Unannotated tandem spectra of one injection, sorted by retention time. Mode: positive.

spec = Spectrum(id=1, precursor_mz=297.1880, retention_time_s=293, peak_list=[(88.0415, 23), (98.0243, 48), (100.1130, 15), (155.1197, 19), (169.1340, 26), (170.1180, 100), (180.1028, 59), (180.1382, 15), (215.1407, 20), (237.1963, 17)])

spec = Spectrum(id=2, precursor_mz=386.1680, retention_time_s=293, peak_list=[(112.1130, 18), (130.0654, 18), (132.0836, 8), (146.0623, 17), (158.0929, 8), (159.0932, 100), (187.0909, 10), (201.0973, 14), (243.1490, 12), (305.1634, 13)])

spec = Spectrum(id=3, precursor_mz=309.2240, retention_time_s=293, peak_list=[(83.0850, 4), (99.0469, 3), (100.1123, 15), (111.0446, 19), (112.1125, 100), (113.1153, 4), (198.1513, 4), (210.1500, 5), (228.1070, 5)])

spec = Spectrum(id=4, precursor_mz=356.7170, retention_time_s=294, peak_list=[(100.1126, 21), (112.1129, 13), (114.0917, 100), (141.1147, 15), (148.1222, 47), (182.1554, 35), (196.1721, 13), (209.1663, 16), (210.1506, 38), (213.1961, 17)])

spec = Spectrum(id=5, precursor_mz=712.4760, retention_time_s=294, peak_list=[(341.2443, 2), (355.2251, 1), (358.2745, 1), (468.3156, 2), (471.3623, 2), (567.4167, 2), (581.3959, 3), (694.4756, 12), (695.4791, 3), (712.4867, 100)])

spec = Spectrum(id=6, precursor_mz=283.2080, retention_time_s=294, peak_list=[(83.0868, 9), (93.0714, 4), (100.1126, 100), (101.1145, 3), (121.1055, 4), (138.1284, 24), (166.1228, 28), (265.2284, 12)])

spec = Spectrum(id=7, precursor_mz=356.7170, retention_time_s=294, peak_list=[(100.1127, 39), (112.1117, 13), (114.0918, 100), (141.1117, 15), (141.1196, 14), (148.1231, 42), (182.1544, 34), (196.1709, 14), (210.1506, 48), (213.1964, 20)])

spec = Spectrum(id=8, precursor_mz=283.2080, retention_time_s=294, peak_list=[(83.0860, 7), (93.0710, 5), (100.1124, 100), (101.1152, 3), (138.1288, 26), (166.1236, 30), (265.2297, 14)])

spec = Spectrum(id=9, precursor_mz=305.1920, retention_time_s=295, peak_list=[(82.0660, 5), (100.1111, 5), (124.0769, 100), (126.1278, 12), (126.1340, 5), (205.1357, 21), (206.1551, 77), (207.1581, 6), (223.1529, 18), (224.1669, 5)])

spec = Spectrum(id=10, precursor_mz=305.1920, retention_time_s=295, peak_list=[(123.0536, 7), (124.0766, 100), (125.0830, 6), (126.1298, 11), (204.1410, 6), (205.1379, 15), (206.1557, 89), (223.1469, 19), (223.1608, 6), (287.2141, 6)])

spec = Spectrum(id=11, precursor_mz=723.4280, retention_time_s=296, peak_list=[(87.0464, 4), (89.0598, 40), (131.0690, 4), (133.0868, 100), (134.0881, 4), (175.0969, 5), (177.1132, 34), (178.1171, 4), (221.1365, 5), (265.1666, 4)])

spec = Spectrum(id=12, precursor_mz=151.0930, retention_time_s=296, peak_list=[(55.0559, 14), (69.0443, 100), (81.0586, 4), (83.0846, 8), (95.0522, 3), (102.0500, 5), (107.0132, 4), (107.0730, 4), (121.0631, 3), (126.0442, 10)])

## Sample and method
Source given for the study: cover crops
Preparation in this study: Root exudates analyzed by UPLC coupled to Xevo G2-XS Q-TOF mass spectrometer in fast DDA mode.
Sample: material: root exudate
Dataset: CoverCrop RootExudates LCMS/MS DDA
Keywords: cover crops
